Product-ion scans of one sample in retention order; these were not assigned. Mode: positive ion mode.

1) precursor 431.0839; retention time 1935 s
(237.0693, 0.02); (318.9469, 0.05); (320.9045, 0.09); (340.9957, 0.17)
(342.0209, 0.16); (343.0026, 1.00); (360.9503, 0.02); (413.1586, 0.03)
(414.7813, 0.02)

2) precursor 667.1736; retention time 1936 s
(369.3268, 0.03); (405.3591, 0.02); (430.1985, 0.04); (461.2577, 0.03)
(462.3858, 0.02); (483.4643, 0.11); (568.5075, 0.02); (581.3466, 0.03)
(605.5487, 0.09); (621.3870, 0.03); (622.3818, 0.16); (623.3956, 1.00)
(624.1526, 0.04); (638.2540, 0.03); (649.8904, 0.06); (650.9524, 0.14)
(659.6678, 0.02)

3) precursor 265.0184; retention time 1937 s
(99.1106, 0.03); (109.1485, 0.03); (121.1219, 0.03); (123.0547, 0.04)
(135.0677, 0.07); (139.0480, 0.03); (149.0065, 0.10); (151.1871, 0.09)
(152.0124, 0.04); (153.0914, 0.04); (155.1000, 0.03); (159.1452, 0.03)
(163.1369, 0.04); (165.0817, 0.03); (167.1002, 0.03); (177.0831, 0.16)
(187.0623, 0.06); (189.1295, 0.06); (191.1406, 0.09); (191.9541, 0.03)
(193.2267, 0.04); (194.0151, 0.04); (195.2419, 0.05); (205.1077, 0.10)
(207.0989, 0.13); (209.1425, 0.04); (219.1184, 0.08); (220.0031, 0.03)
(222.9706, 0.06); (229.2551, 0.14); (233.0073, 0.05); (237.2710, 0.08)
(246.1859, 0.12); (247.2432, 1.00); (248.1260, 0.06); (255.9995, 0.03)

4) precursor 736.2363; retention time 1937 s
(184.0135, 1.00); (184.9768, 0.16); (209.0570, 0.05); (225.0659, 0.08)
(283.1257, 0.07); (284.0590, 0.05); (300.2091, 0.05); (301.1798, 0.07)
(357.0804, 0.05); (358.2449, 0.10); (359.1171, 0.08); (360.1704, 0.05)
(372.0449, 0.06); (373.0319, 0.18); (374.0547, 0.09); (375.0671, 0.24)
(376.1547, 0.05); (431.1506, 0.16); (432.0492, 0.17); (433.0826, 0.46)
(434.1284, 0.16); (435.1720, 0.12); (447.1488, 0.15); (448.0876, 0.26)
(449.1508, 0.23); (450.2273, 0.18); (451.1890, 0.11); (551.3851, 0.09)
(595.5536, 0.06); (600.4499, 0.05); (657.2695, 0.08); (672.1191, 0.13)
(673.2289, 0.24); (676.8770, 0.08); (717.8242, 0.08); (718.6635, 0.09)

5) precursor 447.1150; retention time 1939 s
(106.8638, 0.04); (107.9140, 0.03); (131.1670, 0.03); (132.1029, 0.04)
(146.0267, 0.03); (149.0223, 0.09); (149.0440, 0.28); (151.0411, 0.08)
(219.9028, 0.03); (221.9527, 0.03); (225.0439, 0.05); (341.0155, 0.16)
(342.0171, 0.05); (343.0143, 0.60); (359.0246, 0.14); (360.0270, 0.15)
(361.0245, 1.00); (394.3517, 0.04); (431.0839, 0.08)

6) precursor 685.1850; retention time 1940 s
(149.0441, 0.51); (158.8078, 0.04); (167.0549, 0.11); (221.0834, 0.46)
(222.0833, 0.15); (225.0416, 0.39); (226.0424, 0.11); (239.0938, 0.21)
(240.0943, 0.10); (272.8088, 0.04); (278.3497, 0.04); (281.0486, 0.14)
(282.0511, 0.08); (285.0083, 0.30); (286.0082, 0.15); (286.9169, 0.04)
(299.0605, 0.18); (300.0624, 0.10); (341.0159, 0.53); (342.0168, 0.57)
(355.0681, 0.46); (356.0684, 0.53); (359.0269, 1.00); (360.0277, 0.87)
(400.9853, 0.07); (401.9869, 0.09); (418.9980, 0.04); (419.9971, 0.07)
(429.0860, 0.13); (430.0877, 0.33); (455.0947, 0.04); (459.6897, 0.04)
(476.0044, 0.08); (476.1828, 0.04); (587.4661, 0.08); (596.0200, 0.04)

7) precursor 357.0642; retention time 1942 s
(115.0580, 0.10); (133.0500, 0.03); (227.1539, 0.04); (245.1398, 0.25)
(266.9519, 0.24); (267.9298, 0.15); (268.9662, 1.00); (271.0943, 0.03)
(283.1325, 0.03); (285.0370, 0.03); (286.0548, 0.02); (286.9951, 0.07)
(297.1890, 0.03); (311.3201, 0.02); (312.2174, 0.06); (338.2721, 0.03)
(339.2422, 0.08); (341.1624, 0.09)

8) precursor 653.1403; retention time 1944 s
(221.1923, 0.06); (227.2028, 0.06); (341.3318, 0.06); (355.1841, 0.13)
(357.0995, 0.08); (369.1942, 0.15); (383.2190, 0.06); (385.2017, 0.10)
(391.2537, 0.13); (397.2737, 0.09); (415.1212, 0.21); (431.2022, 0.09)
(447.2385, 0.84); (448.9592, 0.10); (464.2328, 0.07); (468.3886, 0.16)
(521.3580, 0.06); (537.4473, 0.06); (541.2744, 0.13); (549.1440, 0.17)
(551.2444, 0.08); (555.6071, 0.11); (559.2916, 0.12); (566.4596, 0.09)
(589.7111, 0.07); (590.6477, 0.12); (595.3856, 0.07); (597.2583, 0.80)
(598.0710, 0.06); (607.6046, 0.07); (608.7549, 0.06); (617.5195, 0.08)
(634.7339, 0.12); (635.4127, 1.00); (636.4433, 0.26); (637.1153, 0.56)

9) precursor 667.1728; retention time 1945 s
(124.0329, 0.03); (177.2166, 0.03); (179.9543, 0.03); (227.0764, 0.03)
(279.1158, 0.03); (335.1751, 0.06); (392.0747, 0.03); (433.1469, 0.05)
(453.1202, 0.04); (459.8962, 0.04); (468.8330, 0.04); (475.3155, 0.03)
(509.1817, 0.12); (510.1861, 0.26); (533.3218, 0.03); (566.2473, 0.10)
(569.5945, 0.03); (581.8499, 0.04); (621.3051, 0.06); (622.3101, 1.00)
(624.4483, 0.04); (632.7014, 0.03)

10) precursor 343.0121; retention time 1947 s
(118.9756, 0.04); (127.1618, 0.03); (139.0374, 0.03); (152.0323, 0.03)
(170.1871, 0.05); (181.1341, 0.03); (183.0967, 0.07); (194.0552, 0.04)
(199.2487, 0.02); (225.0132, 0.02); (229.0350, 0.03); (231.2652, 0.07)
(240.2276, 0.12); (241.1291, 0.03); (243.0345, 0.12); (245.1938, 0.02)
(248.0282, 0.04); (268.1449, 0.03); (269.1362, 0.05); (271.1938, 0.04)
(282.3022, 0.07); (283.2166, 0.27); (285.3041, 0.06); (297.2056, 0.24)
(298.3100, 0.25); (299.0643, 0.04); (300.2281, 0.04); (307.3201, 0.10)
(324.2874, 0.20); (325.2568, 0.25); (326.0497, 0.28); (327.0788, 1.00)
(328.0455, 0.64)

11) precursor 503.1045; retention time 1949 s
(106.9814, 0.02); (123.1156, 0.02); (147.0655, 0.04); (149.0441, 1.00)
(167.0545, 0.23); (176.7960, 0.02); (221.0831, 0.15); (225.0402, 0.03)
(227.9364, 0.03); (239.0933, 0.07); (255.1548, 0.02); (278.9414, 0.03)
(281.0499, 0.40); (297.9385, 0.02); (299.0601, 0.63); (326.9649, 0.08)
(332.2249, 0.02); (341.0150, 0.04); (344.9749, 0.40); (359.0271, 0.11)
(370.8519, 0.02); (399.0016, 0.03); (415.0355, 0.05); (427.4640, 0.03)
(444.0349, 0.03); (484.4030, 0.03)

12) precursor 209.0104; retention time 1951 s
(115.1131, 0.02); (133.0852, 0.03); (149.1175, 0.18); (151.1882, 0.04)
(153.0256, 0.02); (163.2084, 0.08); (165.1620, 0.02); (166.9618, 0.06)
(167.9444, 0.03); (175.1349, 0.02); (177.2186, 0.05); (191.1136, 0.44)
(192.9559, 1.00); (194.0411, 0.04)

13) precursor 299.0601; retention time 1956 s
(128.8408, 0.63); (142.1897, 0.64); (199.0726, 0.77); (211.0564, 0.82)
(246.8468, 0.60); (258.2698, 0.60); (281.1906, 1.00); (282.9591, 0.60)

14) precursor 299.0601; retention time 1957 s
(95.1048, 0.04); (97.1221, 0.04); (166.9810, 0.10); (169.0780, 0.12)
(169.9896, 0.04); (175.2286, 0.04); (179.9071, 0.05); (181.1043, 0.04)
(187.1755, 0.04); (197.1332, 0.10); (199.0214, 0.42); (199.9847, 0.11)
(201.2028, 0.04); (203.1966, 0.11); (211.2141, 0.27); (213.1454, 0.07)
(217.2552, 0.05); (239.2508, 0.50); (240.1436, 0.13); (241.1302, 0.11)
(243.2399, 0.12); (245.1490, 0.06); (253.1403, 0.55); (254.2332, 0.17)
(255.1616, 0.07); (257.2766, 0.32); (263.2387, 0.21); (264.3292, 0.05)
(265.2919, 0.07); (267.1741, 0.08); (268.2017, 0.04); (280.2090, 0.11)
(281.1645, 1.00); (282.2765, 0.36); (283.0748, 0.81); (284.0207, 0.11)

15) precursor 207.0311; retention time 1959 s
(109.1010, 0.03); (125.0704, 1.00); (161.1317, 0.02); (163.0540, 0.02)
(164.9293, 0.07); (189.1264, 0.02); (189.1626, 0.04); (207.0306, 0.33)

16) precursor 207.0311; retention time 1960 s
(117.0221, 0.02); (123.1634, 0.16); (125.1102, 0.24); (133.0419, 0.03)
(145.1289, 0.05); (147.0598, 0.03); (147.8320, 0.04); (149.1195, 0.32)
(151.1399, 0.23); (157.1292, 0.02); (161.1855, 0.07); (165.1385, 0.14)
(165.9588, 0.05); (179.1256, 0.19); (187.9377, 0.02); (189.1689, 1.00)
(190.1095, 0.12); (193.0629, 0.15); (193.9741, 0.02); (196.1150, 0.04)

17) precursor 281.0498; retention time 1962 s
(95.0901, 0.02); (97.1068, 0.03); (109.0867, 0.03); (121.1343, 0.02)
(123.1015, 0.05); (139.1677, 0.04); (149.0680, 0.02); (151.0497, 0.04)
(155.1353, 0.03); (175.1035, 0.03); (179.2089, 0.03); (185.0357, 0.02)
(192.1425, 0.02); (199.0751, 0.05); (205.2010, 0.06); (207.1568, 0.07)
(209.0814, 0.02); (211.0075, 0.04); (221.0401, 0.59); (222.2464, 0.06)
(223.2105, 0.05); (225.1720, 0.04); (235.1839, 0.07); (237.1926, 0.03)
(239.0584, 0.05); (245.2271, 0.20); (246.1246, 0.03); (253.3130, 0.03)
(262.2601, 0.02); (263.1617, 1.00); (264.1223, 0.12); (264.7833, 0.02)

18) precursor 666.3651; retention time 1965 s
(215.1422, 0.02); (271.2041, 0.05); (279.1134, 0.06); (335.1755, 0.09)
(453.1194, 0.03); (509.1823, 0.28); (565.2456, 0.16); (621.3076, 1.00)

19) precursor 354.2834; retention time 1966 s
(103.0643, 1.00); (175.0329, 0.64); (266.9386, 0.21); (284.9489, 0.03)
(309.2234, 0.03); (319.3253, 0.04); (336.3809, 0.11); (337.2288, 0.35)

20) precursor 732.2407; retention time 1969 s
(183.9877, 0.61); (207.0693, 0.12); (208.9972, 0.03); (222.9721, 0.16)
(225.0321, 0.07); (281.0409, 0.11); (282.0430, 0.03); (282.9180, 0.03)
(297.0173, 0.08); (298.0503, 0.11); (299.1950, 0.11); (315.8884, 0.04)
(316.9402, 0.04); (341.0510, 0.04); (343.1525, 0.10); (355.1071, 0.26)
(356.1179, 0.10); (357.1018, 0.23); (371.0548, 0.26); (372.1401, 0.14)
(373.1226, 0.38); (429.0800, 0.40); (430.0729, 0.38); (431.0793, 1.00)
(445.0921, 0.27); (446.0781, 0.39); (447.0961, 0.71); (465.3028, 0.03)
(519.3018, 0.06); (520.1967, 0.04); (521.2180, 0.13); (547.5061, 0.03)
(634.7874, 0.03); (668.1520, 0.08); (669.1279, 0.53); (714.6152, 0.04)

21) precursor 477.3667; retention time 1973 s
(137.0615, 0.07); (157.0937, 0.04); (193.2453, 0.03); (213.0700, 0.06)
(222.0912, 0.03); (235.1953, 0.06); (239.1648, 0.05); (291.2700, 0.05)
(316.2603, 0.07); (319.3712, 0.04); (321.1609, 0.04); (323.3852, 0.04)
(331.3603, 0.04); (337.3415, 0.04); (347.2657, 0.06); (365.2404, 0.13)
(370.2893, 0.09); (392.2209, 0.05); (403.2974, 0.08); (417.4332, 0.14)
(418.3444, 0.06); (419.3595, 0.08); (420.3412, 0.06); (421.3430, 0.10)
(431.4716, 0.18); (432.3367, 0.80); (433.3649, 0.04); (434.3908, 0.04)
(435.3803, 0.05); (435.9945, 0.04); (441.7399, 0.04); (445.4722, 0.06)
(459.4698, 1.00); (460.3446, 0.48); (461.1054, 0.04); (462.1461, 0.04)

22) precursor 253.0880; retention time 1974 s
(85.0970, 0.03); (111.0254, 0.03); (121.1414, 0.03); (123.1346, 0.08)
(125.1338, 0.03); (133.1390, 0.04); (137.0429, 0.04); (147.0930, 0.02)
(155.0412, 0.02); (164.9927, 0.05); (169.0291, 0.09); (175.0280, 0.05)
(177.0797, 0.03); (179.1649, 0.05); (181.1386, 0.04); (183.1087, 0.02)
(193.0770, 0.12); (195.0485, 0.65); (197.1399, 0.12); (207.1993, 0.14)
(210.1765, 0.03); (210.9930, 1.00); (217.1909, 0.28); (225.0709, 0.04)
(235.1305, 0.93); (236.0663, 0.05)

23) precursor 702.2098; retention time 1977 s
(206.9528, 0.05); (222.9965, 0.15); (267.1719, 0.02); (281.0745, 0.10)
(294.9191, 0.02); (296.9522, 0.19); (314.9549, 0.08); (341.0710, 0.09)
(355.0172, 0.24); (364.1286, 0.07); (370.9944, 0.58); (389.8156, 0.04)
(429.1180, 0.66); (429.9753, 0.03); (445.0851, 1.00); (503.1508, 0.03)
(519.0613, 0.11); (535.4421, 0.02); (578.3359, 0.03); (629.3724, 0.03)
(640.4144, 0.03); (651.1845, 0.02); (657.0829, 0.04); (665.6166, 0.08)
(667.1927, 0.78); (683.4974, 0.05); (684.6626, 0.07); (685.5890, 0.04)

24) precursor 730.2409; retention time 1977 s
(184.0671, 0.02); (207.0489, 0.05); (223.1121, 0.14); (266.9938, 0.04)
(281.0501, 0.16); (297.0851, 0.16); (315.0535, 0.03); (340.9878, 0.09)
(355.0524, 0.41); (371.0930, 0.63); (429.1134, 1.00); (429.9463, 0.02)
(445.1258, 0.99); (445.9240, 0.03); (463.1089, 0.04); (519.1909, 0.10)
(589.6115, 0.05); (651.0569, 0.10); (667.1266, 0.40); (670.4933, 0.03)

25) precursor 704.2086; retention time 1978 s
(184.0476, 0.38); (223.0459, 0.08); (297.0215, 0.10); (342.1086, 0.15)
(355.0157, 0.13); (356.1455, 0.07); (357.1353, 0.33); (368.2203, 0.07)
(371.0571, 0.13); (373.1638, 0.33); (428.7488, 0.08); (430.2352, 0.17)
(431.2137, 0.44); (445.2023, 0.40); (446.0783, 0.26); (447.1343, 0.65)
(464.8640, 0.12); (503.6622, 0.11); (505.6173, 0.07); (545.5012, 0.09)
(555.3032, 0.07); (563.5883, 0.29); (569.4474, 0.09); (571.3845, 0.07)
(599.1354, 0.10); (606.6456, 0.12); (617.2947, 0.11); (618.4415, 0.08)
(629.6258, 0.08); (641.5007, 0.08); (644.0573, 0.13); (648.5411, 0.08)
(653.2548, 0.11); (659.5415, 0.07); (669.0717, 1.00); (686.1443, 0.69)

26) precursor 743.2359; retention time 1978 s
(184.0311, 0.43); (195.0159, 0.36); (401.1750, 0.15); (431.1790, 0.79)
(433.3340, 0.48); (437.2362, 0.14); (459.3497, 0.32); (462.2791, 0.10)
(482.4307, 0.11); (525.1125, 0.10); (548.7734, 0.31); (549.7599, 0.17)
(559.4380, 0.13); (569.5477, 0.11); (570.5575, 0.41); (571.4764, 0.18)
(572.5907, 0.13); (595.6892, 0.10); (601.5911, 0.09); (602.8225, 0.18)
(644.7670, 0.36); (645.6495, 0.35); (656.4556, 0.21); (664.6290, 0.13)
(669.4869, 0.20); (680.2095, 0.10); (683.4510, 1.00); (684.5220, 0.42)
(685.4745, 0.19); (697.4188, 0.15); (698.6281, 0.12); (699.3053, 0.17)
(707.0333, 0.12); (724.6626, 0.60); (725.5002, 0.66); (726.4253, 0.23)

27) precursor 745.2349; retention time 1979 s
(184.0954, 0.77); (325.0876, 0.10); (413.4547, 0.14); (431.3607, 0.10)
(461.2348, 0.17); (478.4151, 0.11); (489.1643, 0.08); (550.2365, 0.10)
(561.6268, 0.17); (570.4988, 0.09); (583.5387, 0.08); (588.4178, 0.08)
(604.5977, 0.12); (621.6118, 0.10); (622.4576, 0.14); (628.6607, 0.16)
(631.6045, 0.29); (645.7378, 0.17); (646.8046, 0.28); (647.7959, 0.32)
(656.4088, 0.11); (669.5094, 0.16); (673.7106, 0.08); (674.7980, 0.12)
(679.0465, 0.11); (682.9583, 0.10); (685.5359, 1.00); (686.4785, 0.57)
(687.5992, 0.27); (689.4865, 0.15); (701.4752, 0.18); (709.6057, 0.10)
(710.3774, 0.12); (726.6469, 0.48); (727.6301, 0.89); (728.5354, 0.29)

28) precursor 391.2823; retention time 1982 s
(113.0679, 0.31); (148.9485, 0.94); (167.0055, 0.24); (260.0807, 0.02)
(261.0837, 0.19); (279.1421, 1.00); (331.3658, 0.03); (373.3300, 0.07)

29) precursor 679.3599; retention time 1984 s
(183.9796, 0.21); (223.1100, 0.07); (243.1683, 0.09); (245.1284, 0.07)
(247.0773, 0.10); (311.3302, 0.12); (447.3058, 0.11); (475.3366, 0.08)
(493.6904, 0.14); (494.5089, 0.26); (518.4415, 0.08); (533.4625, 0.16)
(556.3782, 0.08); (561.8105, 0.16); (563.6909, 0.08); (575.2199, 0.57)
(581.5220, 0.08); (587.2980, 0.08); (591.3382, 0.19); (593.2382, 0.26)
(597.4747, 0.18); (616.7687, 0.11); (619.4056, 0.22); (620.3121, 0.08)
(621.5596, 0.20); (622.2555, 0.07); (623.5214, 0.07); (633.7474, 0.09)
(634.6433, 0.13); (637.5641, 0.07); (643.4498, 0.40); (644.4888, 0.07)
(657.9648, 0.07); (660.5166, 0.22); (661.5442, 1.00); (662.6277, 0.34)

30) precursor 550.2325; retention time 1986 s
(123.1175, 0.04); (135.0130, 0.02); (221.2085, 0.04); (295.1634, 0.03)
(341.2372, 0.02); (355.1431, 0.05); (369.2940, 0.06); (373.1172, 0.07)
(415.0779, 0.30); (429.0757, 0.08); (443.2356, 0.03); (445.1758, 1.00)
(448.0978, 0.03); (462.1242, 0.03); (487.2520, 0.06); (488.2225, 0.03)
(490.4797, 0.03); (492.5573, 0.03); (504.3886, 0.03); (505.5054, 0.16)
(514.5737, 0.06); (517.2910, 0.02); (531.5210, 0.08); (532.5349, 0.31)
(533.3253, 0.13); (534.0217, 0.02)

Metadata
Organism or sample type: Mus musculus
Acquired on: LTQ Orbitrap Velos Pro
Preparation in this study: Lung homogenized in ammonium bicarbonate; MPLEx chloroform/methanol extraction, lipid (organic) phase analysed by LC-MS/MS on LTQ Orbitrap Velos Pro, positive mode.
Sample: method: lipidomics LC-MS/MS positive mode, LTQ Orbitrap Velos Pro; material: lung; time: 2 days
Study: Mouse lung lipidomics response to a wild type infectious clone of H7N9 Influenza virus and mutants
